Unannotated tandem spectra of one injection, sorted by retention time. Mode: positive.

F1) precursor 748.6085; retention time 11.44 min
idx	MZ	rel_int
1	748.6029	7
2	607.5380	6
3	606.5466	18
4	605.5393	34
5	604.5338	6
6	573.2703	11
7	361.2568	10
8	279.9044	6
9	274.0968	6
10	261.1831	6
11	205.2002	6
12	185.0725	10
13	184.0711	100
14	158.9571	6
15	144.0733	7
16	129.0479	9
17	119.0910	6
18	97.8809	7

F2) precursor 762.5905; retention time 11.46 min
idx	MZ	rel_int
1	762.5942	13
2	673.5192	6
3	618.5792	6
4	593.8062	5
5	578.5157	9
6	577.5081	16
7	575.4978	6
8	511.9316	6
9	500.3852	5
10	494.3785	5
11	441.4198	5
12	352.2813	5
13	339.2854	6
14	185.0742	21
15	184.1442	5
16	184.0709	100
17	138.0465	5
18	113.1011	5

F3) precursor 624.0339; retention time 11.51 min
idx	MZ	rel_int
1	624.0369	4
2	622.0297	100
3	558.0159	5
4	540.0068	12
5	477.9877	7
6	475.9965	4
7	455.9866	3
8	415.9717	2
9	413.9741	3
10	393.9699	5
11	351.9594	2

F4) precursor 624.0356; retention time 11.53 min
idx	MZ	rel_int
1	624.0354	3
2	622.0287	100
3	558.0165	6
4	541.0056	2
5	540.0058	14
6	477.9882	6
7	475.9953	3
8	455.9886	2
9	413.9753	3
10	393.9705	4
11	331.9510	2

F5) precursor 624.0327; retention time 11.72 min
idx	MZ	rel_int
1	624.0343	3
2	622.0292	100
3	558.0150	6
4	540.0052	12
5	477.9888	5
6	475.9930	4
7	455.9864	3
8	413.9780	2
9	393.9694	4
10	331.9524	3

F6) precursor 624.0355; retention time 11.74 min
idx	MZ	rel_int
1	624.0305	2
2	622.0289	100
3	558.0178	5
4	541.0055	2
5	540.0049	11
6	477.9914	5
7	475.9928	3
8	455.9867	4
9	393.9714	4
10	331.9532	2

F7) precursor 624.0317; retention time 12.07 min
idx	MZ	rel_int
1	624.0330	2
2	622.0286	100
3	558.0161	4
4	541.0050	2
5	540.0046	13
6	477.9879	5
7	475.9930	3
8	455.9861	3
9	415.9701	2
10	413.9752	2
11	393.9702	3
12	331.9542	2

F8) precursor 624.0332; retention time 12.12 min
idx	MZ	rel_int
1	624.0313	2
2	622.0287	100
3	558.0140	5
4	541.0052	2
5	540.0049	13
6	477.9890	6
7	475.9922	3
8	455.9860	3
9	415.9721	2
10	413.9760	2
11	393.9691	3
12	331.9535	2

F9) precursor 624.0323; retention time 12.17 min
idx	MZ	rel_int
1	624.0321	3
2	622.0291	100
3	558.0145	5
4	540.0051	16
5	477.9881	6
6	475.9923	4
7	455.9872	3
8	415.9734	3
9	413.9760	2
10	393.9698	4
11	331.9535	2

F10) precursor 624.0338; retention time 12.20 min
idx	MZ	rel_int
1	624.0342	2
2	622.0286	100
3	558.0150	4
4	540.0047	13
5	477.9876	5
6	475.9928	3
7	455.9872	3
8	415.9713	2
9	393.9714	3

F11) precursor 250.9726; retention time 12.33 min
idx	MZ	rel_int
1	243.8849	7
2	233.1564	8
3	209.1105	8
4	207.8734	8
5	198.9271	8
6	174.0651	7
7	168.9243	8
8	152.9545	11
9	151.9873	7
10	149.9040	7
11	133.9710	34
12	128.8891	8
13	117.9633	15
14	115.9589	100
15	114.9599	10
16	113.9634	20
17	107.9308	8
18	99.9896	7

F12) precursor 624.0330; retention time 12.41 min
idx	MZ	rel_int
1	624.0303	3
2	622.0289	100
3	558.0157	5
4	540.0048	14
5	477.9880	6
6	475.9923	4
7	455.9873	3
8	415.9716	3
9	413.9761	3
10	393.9695	4
11	331.9524	2

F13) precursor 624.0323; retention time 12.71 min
idx	MZ	rel_int
1	624.0350	3
2	622.0289	100
3	558.0153	4
4	540.0052	15
5	477.9876	5
6	475.9931	3
7	455.9855	3
8	415.9722	2
9	413.9756	2
10	393.9691	3
11	331.9537	2

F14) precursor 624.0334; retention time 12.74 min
idx	MZ	rel_int
1	624.0325	3
2	622.0294	100
3	558.0148	4
4	540.0049	13
5	477.9890	6
6	475.9933	3
7	455.9852	3
8	415.9720	2
9	413.9754	3
10	393.9678	3

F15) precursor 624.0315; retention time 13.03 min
idx	MZ	rel_int
1	624.0323	2
2	622.0291	100
3	558.0162	4
4	540.0054	12
5	477.9882	6
6	475.9925	3
7	455.9863	3
8	393.9697	3
9	331.9532	2

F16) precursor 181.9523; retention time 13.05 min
idx	MZ	rel_int
1	170.0239	6
2	158.9101	5
3	141.9584	29
4	131.9729	9
5	130.9577	5
6	128.9393	13
7	125.8963	5
8	124.0541	6
9	118.9419	15
10	116.9691	8
11	116.9481	6
12	113.9638	16
13	111.9806	5
14	108.9617	5
15	100.9319	17
16	98.9663	5
17	97.9693	100
18	95.9717	7

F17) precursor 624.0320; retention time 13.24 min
idx	MZ	rel_int
1	624.0331	3
2	622.0290	100
3	558.0142	4
4	540.0045	12
5	477.9880	5
6	475.9922	4
7	455.9845	3
8	393.9689	3
9	351.9588	2

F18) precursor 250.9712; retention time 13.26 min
idx	MZ	rel_int
1	243.8755	12
2	229.9291	11
3	206.9774	11
4	195.0966	11
5	186.9676	13
6	185.9308	11
7	169.0147	11
8	167.9362	11
9	167.9175	25
10	159.1141	12
11	149.9091	11
12	133.9666	20
13	132.9280	12
14	126.9870	11
15	124.9257	13
16	115.9592	100
17	105.0632	26
18	96.9422	14

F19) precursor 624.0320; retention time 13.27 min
idx	MZ	rel_int
1	624.0334	2
2	622.0292	100
3	558.0153	5
4	540.0059	15
5	477.9892	6
6	475.9948	3
7	455.9865	3
8	393.9705	4

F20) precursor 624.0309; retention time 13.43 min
idx	MZ	rel_int
1	624.0345	3
2	622.0294	100
3	558.0153	4
4	541.0085	2
5	540.0061	14
6	477.9886	6
7	475.9938	3
8	455.9869	3
9	415.9714	2
10	393.9702	3

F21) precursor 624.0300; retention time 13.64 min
idx	MZ	rel_int
1	624.0300	4
2	622.0289	100
3	558.0174	5
4	540.0060	14
5	477.9897	6
6	475.9939	3
7	455.9868	3
8	415.9704	3
9	413.9761	3
10	393.9710	3
11	331.9539	2

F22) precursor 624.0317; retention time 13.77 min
idx	MZ	rel_int
1	624.0325	3
2	622.0287	100
3	558.0170	4
4	540.0046	18
5	477.9890	6
6	475.9928	4
7	455.9857	3
8	415.9718	2
9	413.9760	2
10	393.9700	3
11	351.9593	2
12	331.9514	2

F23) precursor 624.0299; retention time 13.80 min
idx	MZ	rel_int
1	624.0313	3
2	622.0296	100
3	558.0161	6
4	541.0073	3
5	540.0064	14
6	477.9887	6
7	475.9926	3
8	457.9847	2
9	455.9873	3
10	415.9721	3
11	413.9782	2
12	393.9688	3
13	331.9527	2

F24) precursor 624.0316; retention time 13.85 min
idx	MZ	rel_int
1	624.0340	3
2	622.0289	100
3	558.0156	6
4	540.0045	17
5	477.9872	7
6	475.9924	4
7	455.9855	4
8	415.9739	2
9	413.9773	3
10	393.9681	4

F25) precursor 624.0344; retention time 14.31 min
idx	MZ	rel_int
1	624.0322	3
2	622.0281	100
3	558.0173	5
4	540.0052	14
5	477.9897	5
6	475.9931	4
7	455.9861	3
8	415.9749	3
9	413.9749	3
10	393.9698	4
11	331.9526	3

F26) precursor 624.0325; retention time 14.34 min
idx	MZ	rel_int
1	624.0331	2
2	622.0293	100
3	558.0156	5
4	541.0049	3
5	540.0046	14
6	477.9875	6
7	475.9948	4
8	455.9877	4
9	415.9737	3
10	413.9764	2
11	393.9695	4
12	331.9539	3

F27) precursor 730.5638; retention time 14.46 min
idx	MZ	rel_int
1	727.4589	19
2	591.5569	18
3	539.7669	15
4	493.2138	15
5	470.2373	14
6	393.2932	18
7	392.2843	42
8	340.2854	40
9	339.2838	100
10	337.2598	19
11	307.2952	38
12	204.0843	14
13	195.1709	14
14	184.0723	24
15	124.9947	13
16	119.0795	16
17	106.0723	13
18	91.0539	15

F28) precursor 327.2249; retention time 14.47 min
idx	MZ	rel_int
1	327.2256	100
2	325.2050	42
3	283.2002	12
4	261.8881	11
5	245.2410	11
6	235.8877	15
7	230.8670	12
8	218.8908	11
9	215.8880	17
10	211.1421	12
11	202.8636	11
12	199.0318	11
13	187.1018	10
14	182.9086	11
15	142.1167	10
16	131.1089	10
17	105.0276	11
18	97.0647	11

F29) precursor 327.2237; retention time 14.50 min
idx	MZ	rel_int
1	327.2229	100
2	325.2062	15
3	284.9498	7
4	283.1921	8
5	250.1187	7
6	233.8981	11
7	220.8629	10
8	215.8821	7
9	210.8833	6
10	197.0077	7
11	192.8679	8
12	167.0842	7
13	150.1011	6
14	150.0192	10
15	149.0181	11
16	133.0998	8
17	112.9672	10
18	107.0798	7

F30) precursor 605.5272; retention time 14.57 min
idx	MZ	rel_int
1	605.5200	5
2	413.8565	5
3	375.9709	4
4	362.3111	4
5	331.1329	4
6	329.2168	4
7	328.2180	21
8	327.2171	100
9	325.1999	9
10	302.1323	8
11	301.1270	15
12	285.2000	4
13	283.0992	5
14	280.1970	5
15	263.1506	4
16	207.0931	4
17	180.9493	4
18	177.1248	4

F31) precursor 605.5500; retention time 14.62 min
idx	MZ	rel_int
1	605.5489	9
2	393.2970	7
3	365.0354	7
4	349.2272	7
5	328.2341	32
6	327.2996	7
7	327.2295	100
8	327.1811	7
9	321.2396	14
10	301.1372	18
11	267.3164	6
12	177.1273	8
13	170.9979	7
14	133.1027	7
15	119.0884	7
16	111.1182	7
17	97.1011	7
18	95.0893	7

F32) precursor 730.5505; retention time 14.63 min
idx	MZ	rel_int
1	593.5690	8
2	591.5499	20
3	589.5404	10
4	393.2780	10
5	392.2754	11
6	386.4775	8
7	340.3518	8
8	340.2788	25
9	339.2769	100
10	338.2649	13
11	337.2633	22
12	308.2895	12
13	307.2891	9
14	294.3045	9
15	184.0668	28
16	153.1231	8
17	135.1097	14
18	65.0212	8

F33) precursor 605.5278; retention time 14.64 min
idx	MZ	rel_int
1	605.5341	13
2	335.1162	19
3	329.2318	19
4	328.2215	42
5	327.2183	100
6	327.0113	11
7	323.1741	11
8	322.2350	17
9	309.2068	14
10	302.1315	25
11	301.1297	24
12	297.2365	14
13	285.9801	13
14	277.0591	11
15	267.0892	11
16	241.0635	17
17	226.9984	14
18	184.0647	18

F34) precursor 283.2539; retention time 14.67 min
idx	MZ	rel_int
1	247.2296	60
2	242.1720	41
3	233.8929	75
4	220.8619	44
5	215.8837	100
6	210.8748	65
7	197.1262	50
8	192.8681	64
9	177.1549	47
10	161.0855	50
11	157.0926	43
12	149.1254	42
13	145.0919	43
14	135.1140	68
15	135.0732	42
16	125.0906	50
17	121.0972	72
18	111.1124	49

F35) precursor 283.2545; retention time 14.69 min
idx	MZ	rel_int
1	268.1731	51
2	243.1671	50
3	242.1562	69
4	233.8924	66
5	230.8633	96
6	228.8830	67
7	215.8811	71
8	201.1225	80
9	190.8720	50
10	183.1084	49
11	177.1215	100
12	173.1311	55
13	159.0793	56
14	143.0823	60
15	135.1146	72
16	121.0980	76
17	119.0822	78
18	111.0775	54

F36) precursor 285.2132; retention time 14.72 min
idx	MZ	rel_int
1	285.2116	100
2	283.1981	13
3	269.2181	10
4	217.1561	11
5	213.1597	11
6	203.1371	11
7	201.1216	11
8	197.1320	13
9	183.1142	14
10	173.1282	14
11	171.1114	11
12	161.0914	19
13	159.1108	10
14	149.1266	19
15	145.0970	20
16	109.0978	10
17	105.0669	11
18	96.0900	11

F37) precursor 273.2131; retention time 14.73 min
idx	MZ	rel_int
1	273.2117	100
2	271.1977	19
3	259.1971	19
4	258.1940	21
5	230.1584	16
6	204.1448	13
7	203.1389	21
8	201.1597	26
9	184.1113	17
10	175.1410	20
11	165.1227	15
12	156.0829	26
13	149.1100	15
14	145.0997	26
15	133.0979	17
16	131.0825	21
17	121.0946	14
18	109.0985	15

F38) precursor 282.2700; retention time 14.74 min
idx	MZ	rel_int
1	282.2705	51
2	229.1436	59
3	210.8728	64
4	197.1257	83
5	196.1165	63
6	192.8672	85
7	183.1092	52
8	171.1121	74
9	171.0740	57
10	169.0950	91
11	159.0748	60
12	150.0216	65
13	149.1278	57
14	135.1155	64
15	123.1091	100
16	107.0833	61
17	97.0989	51
18	95.0813	57

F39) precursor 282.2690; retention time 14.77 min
idx	MZ	rel_int
1	243.1299	65
2	233.8893	89
3	215.1343	64
4	210.8762	63
5	203.1379	86
6	201.1188	87
7	197.1260	87
8	185.1443	87
9	173.0900	91
10	157.0946	92
11	155.0779	65
12	147.1125	64
13	143.0819	79
14	134.0953	65
15	121.0985	77
16	117.9570	76
17	97.0985	85
18	95.0827	100

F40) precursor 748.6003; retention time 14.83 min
idx	MZ	rel_int
1	748.5969	6
2	746.5931	2
3	608.5571	3
4	607.5337	3
5	606.5325	12
6	605.5302	19
7	604.5367	3
8	577.5031	3
9	510.3660	2
10	339.2813	5
11	310.2995	3
12	308.2810	3
13	267.2574	3
14	265.2421	5
15	185.0694	8
16	184.0685	100
17	164.0061	3
18	124.9975	5

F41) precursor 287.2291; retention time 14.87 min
idx	MZ	rel_int
1	287.2285	100
2	285.2093	16
3	269.2210	18
4	243.1658	10
5	213.1553	12
6	201.1574	12
7	189.1576	11
8	175.1418	13
9	173.1288	12
10	161.1283	16
11	161.0927	11
12	151.1067	10
13	147.1106	11
14	143.0820	16
15	135.0759	23
16	133.0984	12
17	119.0823	10
18	107.0814	12

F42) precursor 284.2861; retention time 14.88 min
idx	MZ	rel_int
1	284.2862	100
2	282.2128	35
3	269.2226	50
4	243.1639	35
5	215.1734	40
6	199.1411	46
7	177.1267	56
8	173.1208	38
9	159.1127	88
10	157.0923	53
11	155.0810	35
12	149.1241	44
13	135.1129	43
14	135.0793	38
15	134.0935	36
16	121.0954	44
17	119.0793	83
18	107.0830	38

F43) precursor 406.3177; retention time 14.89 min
idx	MZ	rel_int
1	361.3236	9
2	360.3123	13
3	344.2888	5
4	308.9465	5
5	306.2726	5
6	267.1492	5
7	266.1236	5
8	265.2665	9
9	264.2621	53
10	262.2448	10
11	251.0386	5
12	225.2780	5
13	184.0682	100
14	161.1297	5
15	149.0193	4
16	127.0038	5
17	124.9957	7
18	104.1030	7

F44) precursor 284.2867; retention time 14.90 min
idx	MZ	rel_int
1	284.2872	100
2	282.2120	39
3	269.2185	71
4	259.2010	66
5	225.1559	38
6	213.1593	53
7	201.1215	66
8	171.1096	58
9	159.1110	62
10	157.0940	55
11	145.0974	86
12	143.0770	39
13	135.0756	59
14	134.0923	85
15	131.0813	39
16	121.0964	62
17	119.0791	47
18	105.0649	44

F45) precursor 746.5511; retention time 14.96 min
idx	MZ	rel_int
1	607.5723	3
2	607.5317	4
3	606.5321	14
4	605.5303	25
5	604.5188	3
6	603.5146	7
7	577.4889	5
8	341.2988	3
9	339.2880	4
10	308.2885	3
11	265.2384	4
12	249.2504	3
13	185.0696	4
14	184.0672	100
15	155.0041	3
16	133.0843	3
17	104.1055	3
18	80.9606	3

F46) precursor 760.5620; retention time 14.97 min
idx	MZ	rel_int
1	760.5656	4
2	618.5629	2
3	617.5625	4
4	579.5106	2
5	578.5032	11
6	577.4981	11
7	420.3148	2
8	367.3135	3
9	339.2784	6
10	338.2801	2
11	185.0712	9
12	184.0675	100
13	183.9004	3
14	135.1168	2
15	124.9964	3
16	123.1131	3

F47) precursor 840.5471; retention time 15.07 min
idx	MZ	rel_int
1	660.5648	11
2	659.5793	14
3	657.5610	34
4	656.5526	46
5	655.5454	65
6	655.2573	10
7	654.5308	17
8	653.5286	57
9	652.5200	11
10	579.5135	21
11	495.3965	19
12	421.2799	10
13	239.2301	13
14	185.0740	11
15	184.0687	100
16	164.0476	13
17	137.1240	19
18	95.0826	11

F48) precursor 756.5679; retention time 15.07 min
idx	MZ	rel_int
1	754.5620	9
2	619.5858	13
3	616.5483	11
4	614.5262	10
5	613.5366	13
6	420.3087	19
7	392.2791	12
8	365.2961	12
9	363.2859	19
10	339.2814	23
11	338.2702	14
12	337.2648	42
13	307.2981	13
14	185.0725	10
15	184.0692	100
16	155.0055	15
17	123.1144	14
18	97.0791	10

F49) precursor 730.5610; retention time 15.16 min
idx	MZ	rel_int
1	591.5594	14
2	589.5432	20
3	392.2893	24
4	341.2954	15
5	340.2879	38
6	339.3401	16
7	339.2851	100
8	337.2709	28
9	313.2647	17
10	308.2958	19
11	307.2967	21
12	295.3165	11
13	294.3077	17
14	184.0694	17
15	155.0087	12
16	137.1317	12
17	135.1148	16
18	121.0987	16

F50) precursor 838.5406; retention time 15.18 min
idx	MZ	rel_int
1	657.5795	23
2	656.5508	32
3	655.5496	70
4	654.5457	26
5	653.5353	62
6	651.5244	37
7	606.5266	25
8	579.5207	25
9	577.5032	55
10	576.4868	36
11	495.3958	26
12	465.3777	28
13	363.2928	20
14	341.2942	19
15	263.2273	30
16	184.0704	100
17	180.1337	22
18	159.1083	21

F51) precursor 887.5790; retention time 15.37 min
idx	MZ	rel_int
1	629.5579	42
2	628.5481	77
3	627.5464	100
4	605.5632	30
5	604.5837	20
6	483.8900	16
7	342.3218	41
8	341.3123	80
9	283.0242	40
10	269.2376	22
11	203.1841	34
12	187.1536	16
13	184.0777	21
14	176.1714	18
15	119.0890	20
16	109.1078	19
17	103.1009	16
18	99.0503	16

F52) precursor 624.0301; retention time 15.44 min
idx	MZ	rel_int
1	624.0319	3
2	622.1268	2
3	622.0288	100
4	558.0148	4
5	541.0053	2
6	540.0058	16
7	477.9883	5
8	475.9935	3
9	415.9699	2
10	393.9726	5
11	331.9496	3

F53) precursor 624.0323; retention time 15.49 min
idx	MZ	rel_int
1	622.0295	100
2	558.0157	4
3	540.0052	16
4	477.9889	7
5	475.9930	4
6	455.9866	4
7	415.9735	2
8	413.9772	3
9	393.9708	4
10	351.9587	3

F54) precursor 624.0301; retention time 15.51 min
idx	MZ	rel_int
1	622.0302	100
2	558.0164	6
3	541.0071	3
4	540.0064	14
5	477.9890	7
6	475.9899	4
7	455.9880	4
8	415.9752	3
9	413.9754	2
10	393.9685	6
11	351.9624	2

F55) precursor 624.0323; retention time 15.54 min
idx	MZ	rel_int
1	624.0322	3
2	622.0291	100
3	558.0165	6
4	541.0082	2
5	540.0068	13
6	477.9908	7
7	475.9950	3
8	455.9879	3
9	415.9716	2
10	413.9757	2
11	393.9702	4
12	331.9543	2

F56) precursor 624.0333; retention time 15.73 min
idx	MZ	rel_int
1	624.0282	4
2	622.0297	100
3	558.0148	4
4	540.0043	14
5	477.9900	6
6	475.9944	4
7	457.9807	2
8	455.9898	4
9	415.9717	4
10	393.9699	4
11	331.9547	3

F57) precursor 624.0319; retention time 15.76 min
idx	MZ	rel_int
1	624.0298	3
2	622.0284	100
3	558.0129	6
4	540.0056	15
5	477.9875	7
6	475.9933	4
7	455.9853	4
8	415.9724	2
9	413.9765	3
10	393.9720	3
11	331.9517	2

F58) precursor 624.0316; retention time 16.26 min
idx	MZ	rel_int
1	624.0325	2
2	622.0286	100
3	558.0147	6
4	540.0050	14
5	477.9871	7
6	475.9899	3
7	455.9872	4
8	413.9780	3
9	393.9682	4
10	331.9539	2

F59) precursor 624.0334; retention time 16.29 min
idx	MZ	rel_int
1	624.0328	3
2	622.0294	100
3	558.0150	5
4	541.0053	2
5	540.0040	14
6	477.9896	6
7	475.9922	3
8	455.9863	4
9	413.9782	2
10	393.9700	3
11	331.9532	2

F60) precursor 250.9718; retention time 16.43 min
idx	MZ	rel_int
1	235.0998	9
2	203.9305	8
3	193.9183	9
4	185.9281	21
5	167.9174	12
6	166.0124	9
7	163.0244	9
8	159.0115	8
9	137.0945	8
10	135.1118	9
11	134.9940	9
12	134.9076	8
13	133.9693	30
14	117.9596	17
15	115.9595	100
16	114.9611	16
17	113.9632	21
18	107.9308	9

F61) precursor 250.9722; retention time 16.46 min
idx	MZ	rel_int
1	224.9321	7
2	208.9409	10
3	193.1137	7
4	185.9633	7
5	185.9258	7
6	171.9552	8
7	167.9172	9
8	152.9460	9
9	149.9078	7
10	138.9768	7
11	137.8870	7
12	133.9700	19
13	133.0656	7
14	118.0016	7
15	117.9575	10
16	115.9591	100
17	113.9639	13
18	99.9885	10

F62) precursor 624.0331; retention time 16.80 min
idx	MZ	rel_int
1	624.0343	3
2	622.0291	100
3	558.0168	6
4	541.0068	2
5	540.0052	13
6	477.9880	7
7	475.9931	3
8	455.9875	3
9	415.9727	2
10	413.9768	3
11	393.9698	4
12	331.9531	2

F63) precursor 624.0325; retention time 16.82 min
idx	MZ	rel_int
1	624.0321	2
2	622.0289	100
3	558.0153	4
4	541.0078	2
5	540.0046	12
6	477.9875	5
7	475.9897	3
8	455.9879	4
9	415.9699	2
10	413.9764	3
11	393.9694	4
12	331.9540	2

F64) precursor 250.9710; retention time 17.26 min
idx	MZ	rel_int
1	207.9392	9
2	207.8762	8
3	203.9315	8
4	195.1019	7
5	193.9736	8
6	193.9127	7
7	185.9221	8
8	184.1219	7
9	170.9594	9
10	167.9140	8
11	133.9689	35
12	130.9484	8
13	118.9405	9
14	117.0061	7
15	116.9644	9
16	115.9598	100
17	113.9618	7
18	105.9308	10

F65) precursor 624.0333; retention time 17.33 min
idx	MZ	rel_int
1	624.0309	3
2	622.0286	100
3	558.0153	4
4	541.0061	3
5	540.0054	14
6	477.9893	7
7	475.9937	4
8	455.9870	4
9	415.9714	2
10	413.9761	4
11	393.9699	4
12	331.9523	3

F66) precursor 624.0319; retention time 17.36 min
idx	MZ	rel_int
1	624.0339	3
2	622.0291	100
3	558.0149	6
4	541.0085	2
5	540.0045	15
6	477.9881	7
7	475.9942	4
8	455.9856	4
9	415.9710	2
10	413.9767	3
11	393.9700	3

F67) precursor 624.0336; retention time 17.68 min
idx	MZ	rel_int
1	624.0308	3
2	622.0289	100
3	558.0148	4
4	540.0053	13
5	477.9881	6
6	475.9933	3
7	455.9872	3
8	415.9714	2
9	413.9761	2
10	393.9696	3

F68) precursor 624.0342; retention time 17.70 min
idx	MZ	rel_int
1	624.0310	3
2	622.0289	100
3	558.0158	5
4	541.0088	2
5	540.0054	16
6	477.9866	6
7	475.9916	3
8	455.9858	3
9	415.9714	3
10	413.9754	3
11	393.9709	4
12	331.9532	3

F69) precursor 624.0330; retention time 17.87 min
idx	MZ	rel_int
1	624.0344	3
2	622.0297	100
3	558.0147	6
4	540.0046	13
5	477.9892	6
6	475.9919	3
7	455.9859	4
8	413.9771	2
9	393.9691	5

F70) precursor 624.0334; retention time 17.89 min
idx	MZ	rel_int
1	624.0333	3
2	622.0288	100
3	558.0147	6
4	541.0071	3
5	540.0047	13
6	477.9892	5
7	475.9915	5
8	455.9866	3
9	415.9734	3
10	393.9712	4
11	331.9548	2

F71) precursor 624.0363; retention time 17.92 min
idx	MZ	rel_int
1	624.0325	2
2	622.0292	100
3	558.0145	4
4	541.0085	2
5	540.0060	14
6	477.9891	5
7	475.9915	4
8	455.9875	3
9	413.9746	3
10	393.9704	5

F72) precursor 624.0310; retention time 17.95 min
idx	MZ	rel_int
1	622.0292	100
2	558.0167	5
3	540.0065	13
4	477.9877	7
5	475.9939	4
6	455.9862	3
7	415.9695	3
8	413.9788	2
9	393.9720	4

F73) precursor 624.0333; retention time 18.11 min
idx	MZ	rel_int
1	624.0352	3
2	622.0292	100
3	558.0149	5
4	540.0052	16
5	477.9897	6
6	475.9929	3
7	455.9857	4
8	415.9687	3
9	413.9747	3
10	393.9706	3
11	331.9540	2

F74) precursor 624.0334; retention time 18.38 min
idx	MZ	rel_int
1	624.0333	5
2	622.0297	100
3	558.0151	6
4	541.0091	2
5	540.0060	15
6	477.9902	7
7	475.9925	5
8	457.9780	2
9	455.9886	3
10	415.9732	3
11	413.9771	2
12	393.9723	4

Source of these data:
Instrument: maXis
Run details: run type: blank; method: aqueous extract, maXis
Title: Human dataset
Accession: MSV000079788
